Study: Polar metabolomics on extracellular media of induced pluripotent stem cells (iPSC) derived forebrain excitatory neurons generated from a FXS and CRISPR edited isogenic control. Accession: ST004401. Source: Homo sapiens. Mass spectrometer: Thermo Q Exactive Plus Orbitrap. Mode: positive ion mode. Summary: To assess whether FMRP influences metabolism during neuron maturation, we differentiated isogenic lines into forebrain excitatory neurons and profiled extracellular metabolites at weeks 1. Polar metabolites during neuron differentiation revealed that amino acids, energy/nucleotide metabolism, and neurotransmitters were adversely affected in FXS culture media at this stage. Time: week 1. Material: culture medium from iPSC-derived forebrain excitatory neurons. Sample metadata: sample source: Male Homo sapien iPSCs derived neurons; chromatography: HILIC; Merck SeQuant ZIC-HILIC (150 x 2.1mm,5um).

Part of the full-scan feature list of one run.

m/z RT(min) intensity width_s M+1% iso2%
99.091 5.73 8.7e5 17 - -
152.037 5.73 6.7e5 16 - -
221.095 5.73 5.3e5 16 - -
87.100 5.78 9.4e6 7 4 -
239.079 5.78 7.5e5 10 - -
132.102 5.80 2.7e8 18 7 -
86.097 5.80 1.8e8 10 0 -
173.128 5.80 9.8e5 17 - -
92.111 5.80 6.2e5 18 - -
87.100 5.85 1.0e7 13 3 -
132.107 5.85 1.8e6 20 - -
239.138 5.85 9.1e5 21 - -
132.109 5.85 8.5e5 16 - -
239.222 5.85 6.9e5 10 - -
80.050 5.87 8.9e5 20 - -
79.042 5.87 6.2e5 17 - -
104.053 5.89 3.2e6 7 - -
132.106 5.89 1.4e6 20 - -
133.099 5.89 1.1e6 18 - -
535.120 5.89 5.3e5 16 - -
86.097 5.92 1.6e8 9 - -
388.157 5.92 1.3e6 10 - -
150.058 5.96 3.3e7 14 0 4
133.032 5.96 1.3e7 14 5 4
443.195 5.96 7.2e6 10 23 4
737.285 5.96 2.7e6 34 35 15
151.062 5.96 1.7e6 14 - -
156.072 5.96 1.6e6 13 - -
753.250 5.96 6.1e5 7 - -
297.159 5.96 5.7e5 33 - -
138.049 5.96 5.6e5 14 - -
188.071 5.99 6.9e7 14 12 1
499.187 5.99 4.8e6 20 17 6
104.053 5.99 3.8e6 9 5 -
146.060 5.99 3.5e6 16 11 -
118.065 5.99 1.4e6 14 12 5
102.055 5.99 7.0e5 13 - -
262.128 5.99 5.9e5 13 - -
205.097 6.01 4.3e7 14 10 -
277.062 6.01 2.9e6 16 8 9
88.076 6.01 2.1e6 7 - -
132.081 6.01 1.3e6 14 9 -
127.087 6.01 9.8e5 29 - -
170.060 6.01 6.5e5 14 - -
159.092 6.04 1.9e6 16 12 -
144.081 6.04 1.5e6 16 14 -
95.061 6.04 5.9e5 11 - -
261.088 6.06 1.2e7 16 8 5
472.176 6.06 5.4e5 14 16 -
130.159 6.08 1.4e6 23 9 -
147.113 6.08 1.1e6 35 8 -
214.091 6.08 9.4e5 50 11 -
283.070 6.08 8.2e5 16 9 7
171.113 6.11 3.2e6 59 - -
125.071 6.11 6.5e5 47 - -
139.050 6.16 1.7e6 14 6 -
280.139 6.18 2.5e6 16 14 -
302.121 6.18 1.1e6 12 13 -
95.061 6.18 7.9e5 9 - -
72.081 6.18 5.8e5 16 - -
107.061 6.20 6.2e5 20 - -
131.118 6.30 3.9e6 37 7 -
136.062 6.30 2.0e6 17 7 -
206.104 6.30 1.3e6 46 - -
127.087 6.30 8.6e5 6 - -
95.061 6.30 7.7e5 10 - -
98.072 6.30 7.6e5 30 - -
112.087 6.30 6.4e5 46 - -
73.077 6.30 6.3e5 29 - -
169.076 6.30 5.4e5 30 - -
239.106 6.35 1.6e8 6 8 5
132.102 6.35 4.2e7 6 - -
477.205 6.35 1.2e7 6 17 -
74.097 6.35 5.1e6 27 - -
166.086 6.35 4.7e6 6 7 -
120.081 6.35 4.4e6 6 9 -
88.076 6.35 3.1e6 27 5 -
499.187 6.35 2.2e6 6 19 -
144.982 6.35 1.1e6 6 - -
450.193 6.35 1.0e6 6 - -
240.104 6.35 1.0e6 10 - -
470.143 6.35 8.2e5 9 - -
237.091 6.35 5.6e5 6 - -
737.285 6.35 5.4e5 7 - -
284.163 6.35 5.3e5 6 - -
72.081 6.37 3.4e6 6 - -
113.108 6.37 1.0e6 49 8 -
90.092 6.37 8.4e5 20 - -
115.087 6.40 7.0e5 36 - -
276.196 6.42 9.3e5 42 - -
186.112 6.42 5.8e5 37 - -
104.071 6.44 1.2e6 43 - -
107.061 6.44 7.8e5 14 - -
111.056 6.44 5.5e5 29 - -
152.057 6.44 5.2e5 13 - -
213.098 6.47 1.8e6 53 10 -
174.039 6.47 5.3e5 13 - -
128.071 6.49 1.2e6 6 - -
232.118 6.49 9.7e5 33 14 -
116.071 6.52 1.9e6 22 - -
162.050 6.54 5.3e5 17 - -
72.081 6.56 1.3e8 11 5 -
118.082 6.56 1.6e6 14 - -
73.078 6.56 5.0e5 14 - -
118.086 6.61 2.4e8 14 6 -
72.081 6.61 1.3e8 7 5 -
159.113 6.61 1.1e6 16 12 -
123.103 6.61 7.8e5 11 - -
129.102 6.61 7.5e5 36 - -
174.076 6.64 9.4e6 16 9 -
128.071 6.64 3.4e6 14 8 -
80.050 6.64 6.4e5 19 - -
119.084 6.66 9.1e5 14 - -
72.084 6.66 8.8e5 13 - -
118.080 6.66 6.6e5 11 - -
118.093 6.66 5.2e5 10 - -
70.066 6.71 2.1e7 4 - -
308.134 6.71 1.7e6 14 14 -
342.118 6.71 1.1e6 17 18 -
445.165 6.73 5.9e5 43 - -
168.069 6.76 1.9e6 10 - -
283.132 6.76 8.1e5 10 - -
116.066 6.78 5.9e6 7 - -
74.097 6.78 2.9e6 16 - -
116.063 6.78 1.5e6 11 - -
116.057 6.78 9.5e5 7 - -
116.064 6.80 1.7e6 14 - -
384.144 6.80 1.4e6 14 21 -
310.107 6.80 1.3e6 14 - -
70.066 6.83 6.9e7 13 6 -
116.067 6.83 6.1e6 9 - -
116.074 6.83 4.9e6 20 7 89
138.053 6.83 1.5e6 16 - -
116.032 6.83 7.9e5 14 - -
239.106 6.85 3.8e7 6 8 -
354.169 6.85 1.1e7 6 - -
261.088 6.85 3.5e6 6 - -
120.081 6.85 2.0e6 6 - -
188.071 6.85 1.8e6 7 - -
116.071 6.87 9.6e8 20 0 -
117.074 6.87 5.7e7 20 2 -
71.069 6.87 5.0e6 7 - -
121.087 6.87 2.1e6 18 - -
160.034 6.87 2.0e6 13 - -
192.576 6.87 1.2e6 13 - -
90.092 6.87 1.2e6 41 - -
156.042 6.87 8.1e5 34 - -
269.080 6.87 5.0e5 16 - -
234.077 6.90 5.3e6 54 10 -
368.166 6.90 3.0e6 14 24 13
157.097 6.90 2.0e6 20 - -
198.089 6.90 6.6e5 17 - -
250.051 6.92 1.7e6 54 13 -
116.111 6.92 1.4e6 17 - -
116.057 6.92 9.7e5 17 - -
70.066 6.94 6.9e7 13 7 -
116.059 6.94 1.9e6 17 - -
116.080 6.94 1.1e6 11 - -
116.087 6.94 6.6e5 16 - -
116.060 6.97 1.4e6 9 - -
147.044 6.97 6.5e5 17 - -
91.055 6.97 5.9e5 16 - -
182.081 6.99 8.2e6 16 10 -
116.076 6.99 4.6e6 17 - -
136.076 6.99 3.2e6 17 10 -
116.083 6.99 2.0e6 9 - -
116.077 6.99 1.5e6 16 - -
116.079 6.99 1.2e6 20 - -
123.044 6.99 1.2e6 19 - -
116.085 6.99 9.3e5 9 - -
147.076 6.99 5.7e5 19 - -
72.081 7.02 2.9e6 23 - -
140.068 7.02 1.2e6 33 - -
262.077 7.02 9.2e5 14 - -
119.049 7.02 8.2e5 14 - -
240.095 7.04 9.9e6 16 10 -
165.055 7.04 2.6e6 17 - -
201.087 7.04 8.2e5 14 - -
256.069 7.04 7.2e5 16 - -
130.050 7.04 5.5e5 17 - -
70.066 7.09 3.1e7 6 5 -
218.113 7.09 9.9e6 17 10 -
117.068 7.09 1.7e6 10 - -
168.069 7.11 1.5e6 13 - -
70.066 7.14 1.4e7 6 11 -
86.097 7.16 1.9e6 7 - -
122.081 7.18 4.2e6 13 4 -
123.041 7.23 8.3e5 22 16 -
162.107 7.23 7.4e5 14 - -
132.102 7.26 3.4e6 7 - -
104.071 7.26 1.1e6 25 - -
162.120 7.26 7.3e5 16 - -
162.112 7.30 1.0e8 14 8 1
113.108 7.30 6.8e5 23 - -
115.087 7.30 6.2e5 19 - -
139.018 7.30 5.2e5 29 - -
74.097 7.33 5.1e6 27 - -
132.102 7.33 3.8e6 16 - -
86.097 7.33 2.4e6 14 - -
123.040 7.35 8.4e5 16 - -
131.118 7.38 1.8e6 23 - -
88.076 7.40 3.1e6 40 - -
90.092 7.40 9.8e5 14 - -
166.053 7.40 7.0e5 13 - -
74.097 7.47 4.6e6 22 - -
136.062 7.47 1.9e6 16 - -
130.159 7.47 9.1e5 27 - -
104.071 7.54 7.8e5 19 - -
168.077 7.57 1.8e7 10 7 1
95.061 7.57 1.2e6 16 6 -
297.111 7.57 7.4e5 12 12 6
239.139 7.57 5.9e5 39 15 -
380.166 7.59 6.4e5 13 19 -
294.118 7.62 1.4e7 12 12 2
132.102 7.62 2.7e6 6 - -
276.108 7.62 8.4e5 10 12 -
174.076 7.67 1.1e6 26 8 -
128.071 7.67 8.0e5 38 - -
189.123 7.69 5.6e5 25 10 -
132.102 7.74 2.8e6 13 - -
264.108 7.74 9.3e5 13 11 -
162.076 7.74 5.3e5 14 - -
282.118 7.76 1.3e7 12 11 2
252.108 7.76 1.0e6 9 10 -
381.129 7.76 6.9e5 10 18 -
146.081 7.76 5.2e5 38 - -
136.062 7.79 1.8e6 13 - -
205.068 7.79 1.8e6 12 7 -
74.061 7.81 3.5e6 6 - -
115.087 7.81 6.1e5 50 - -
102.055 7.86 1.1e7 6 - -
304.100 7.86 4.0e6 13 11 -
146.081 7.86 7.9e5 17 - -
88.076 7.88 2.9e6 12 - -
72.081 7.88 1.6e6 19 - -
104.071 7.88 9.9e5 19 9 -
90.092 7.88 9.9e5 55 - -
113.108 7.88 7.7e5 56 - -
261.088 7.91 5.2e5 17 9 -
212.095 7.95 2.8e7 43 7 5
84.045 7.95 1.2e6 11 - -
194.085 7.95 7.2e5 39 - -
125.071 7.95 6.1e5 22 - -
120.066 7.98 1.2e8 14 0 1
102.055 7.98 3.0e7 11 4 1
74.061 7.98 2.9e7 6 4 -
121.069 7.98 5.4e6 14 14 -
203.053 7.98 8.0e5 14 10 -
140.068 7.98 7.4e5 27 - -
97.076 7.98 6.0e5 22 - -
106.087 8.00 1.0e6 12 - -
234.077 8.03 1.2e7 30 8 4
86.097 8.03 2.2e6 14 - -
132.077 8.03 1.9e6 4 - -
72.081 8.03 1.7e6 17 - -
297.111 8.03 1.1e6 11 14 5
164.029 8.03 9.3e5 23 - -
83.061 8.05 9.3e5 7 - -
292.102 8.05 6.7e5 14 17 -
106.087 8.07 9.5e5 10 - -
114.055 8.07 6.2e5 10 - -
111.056 8.07 5.6e5 35 - -
74.097 8.10 4.7e6 45 - -
133.069 8.10 1.8e6 14 11 -
93.045 8.10 5.8e5 9 - -
132.066 8.12 3.2e7 14 0 1
86.061 8.12 3.7e6 14 5 -
250.051 8.12 1.7e6 42 - -
258.110 8.12 1.4e6 14 8 -
318.129 8.15 1.0e6 26 - -
114.055 8.15 7.4e5 9 7 -
280.092 8.15 7.3e5 13 10 -
130.050 8.15 5.1e5 4 - -
132.077 8.17 7.4e6 10 5 1
88.076 8.17 2.8e6 20 - -
110.072 8.19 2.1e7 46 - -
90.055 8.19 8.1e6 12 4 -
168.069 8.19 1.6e6 35 - -
95.061 8.19 1.2e6 20 - -
178.059 8.22 7.5e6 19 6 -
157.074 8.22 8.4e5 58 - -
104.107 8.22 8.3e5 23 - -
93.045 8.22 8.0e5 27 7 -
389.047 8.22 6.5e5 14 - -
156.083 8.22 6.2e5 58 - -
72.081 8.24 1.4e6 20 - -
83.061 8.24 1.3e6 23 - -
309.129 8.24 1.1e6 16 17 -
111.075 8.27 1.2e6 61 - -
84.045 8.31 1.1e7 9 - -
159.149 8.31 1.4e6 19 - -
116.071 8.34 4.0e6 91 - -
151.048 8.34 1.1e6 14 6 -
169.058 8.36 5.0e6 14 6 -
148.080 8.36 3.7e6 16 2 -
111.056 8.36 3.3e6 14 5 -
131.118 8.36 2.1e6 59 8 -
101.071 8.36 1.5e6 16 7 -
152.032 8.36 6.3e5 14 - -
126.055 8.36 5.4e5 24 - -
148.073 8.36 5.3e5 14 - -
128.071 8.36 5.3e5 36 - -
130.050 8.39 6.9e7 16 0 1
147.076 8.39 6.7e7 16 0 1
84.045 8.39 1.6e7 13 5 -
131.053 8.39 4.0e6 16 13 -
191.040 8.39 9.1e5 17 9 -
171.076 8.41 1.8e6 16 8 -
147.070 8.46 5.0e5 16 - -
112.087 8.48 7.9e5 33 - -
133.061 8.51 9.4e5 16 7 -
268.102 8.51 7.4e5 14 10 -
365.105 8.53 2.4e6 19 14 4
86.097 8.53 1.6e6 13 - -
576.193 8.55 1.0e6 19 20 7
129.066 8.55 9.5e5 40 - -
111.056 8.58 2.5e6 27 - -
130.159 8.63 7.9e5 10 - -
104.071 8.65 5.7e5 12 - -
86.097 8.67 1.5e6 13 - -
72.081 8.70 1.2e6 96 - -
112.087 8.72 8.0e5 12 - -
95.061 8.75 1.2e6 7 8 -
113.108 8.75 7.8e5 12 - -
104.071 8.75 6.0e5 6 - -
132.102 8.77 2.3e6 20 - -
156.077 8.80 6.5e7 59 7 -
83.061 8.80 1.8e6 20 6 -
162.097 8.80 8.4e5 56 - -
93.045 8.80 8.0e5 20 6 -
90.092 8.80 7.1e5 33 6 -
445.165 8.80 7.0e5 20 19 10
106.050 8.84 6.0e6 16 3 -
86.097 8.84 1.3e6 6 - -
88.040 8.84 7.8e5 13 - -
150.014 8.84 7.4e5 22 - -
111.056 8.89 1.2e6 10 - -
74.097 8.92 5.1e6 33 - -
88.076 8.92 3.1e6 64 - -
86.097 8.92 1.5e6 19 - -
83.061 8.92 1.4e6 15 - -
112.087 8.92 7.0e5 15 - -
118.061 8.92 5.2e5 14 - -
123.041 8.99 9.5e5 74 - -
184.073 9.04 1.6e6 19 5 -
86.097 9.04 1.5e6 83 - -
123.040 9.11 1.2e6 9 - -
136.062 9.18 1.0e6 7 - -
130.159 9.21 8.5e5 13 - -
296.097 9.21 5.5e5 13 12 -
90.092 9.23 7.0e5 15 - -
104.107 9.25 5.1e5 42 - -
74.097 9.30 6.0e6 16 - -
90.092 9.30 7.2e5 16 - -
130.159 9.40 8.6e5 20 - -
74.097 9.42 5.5e6 22 - -
136.062 9.47 9.2e5 26 - -
95.061 9.50 7.6e5 16 - -
241.031 9.50 7.4e5 15 6 -
132.102 9.52 2.0e6 23 - -
111.075 9.57 5.3e5 10 - -
214.082 9.59 1.6e6 17 10 -
83.061 9.62 8.1e5 15 - -
74.097 9.64 6.2e6 12 - -
136.062 9.64 9.2e5 20 - -
309.165 9.64 8.3e5 13 13 -
90.092 9.67 6.8e5 44 - -
111.056 9.69 2.7e6 61 - -
130.159 9.69 8.0e5 23 - -
95.061 9.72 7.4e5 48 - -
132.102 9.81 1.8e6 16 - -
139.123 9.81 5.6e5 76 - -
104.107 9.84 5.6e6 6 - -
239.014 9.86 1.1e6 33 7 -
88.076 9.88 3.0e6 23 - -
130.159 9.98 8.1e5 16 - -
116.071 10.05 3.0e6 23 - -
139.018 10.08 6.7e5 115 - -
132.102 10.10 1.8e6 16 - -
104.107 10.13 1.1e8 14 0 -
123.041 10.13 1.2e6 12 14 -
128.954 10.15 4.9e5 14 - -
105.111 10.17 6.2e6 16 3 -
104.104 10.17 8.0e5 17 - -
111.092 10.17 5.0e5 62 - -
123.040 10.20 1.2e6 9 - -
104.111 10.20 7.3e5 14 - -
337.171 10.22 2.9e6 13 13 2
110.072 10.22 2.3e6 26 - -
104.107 10.25 1.0e8 13 - -
128.954 10.27 5.3e5 14 - -
88.076 10.30 3.0e6 9 - -
116.071 10.32 2.3e6 25 - -
74.097 10.34 6.7e6 39 - -
123.040 10.34 1.3e6 12 14 -
113.108 10.34 9.3e5 96 - -
265.112 10.37 1.4e7 31 13 5
122.071 10.37 5.1e6 32 7 -
144.048 10.44 2.2e6 32 - -
136.062 10.44 6.8e5 23 - -
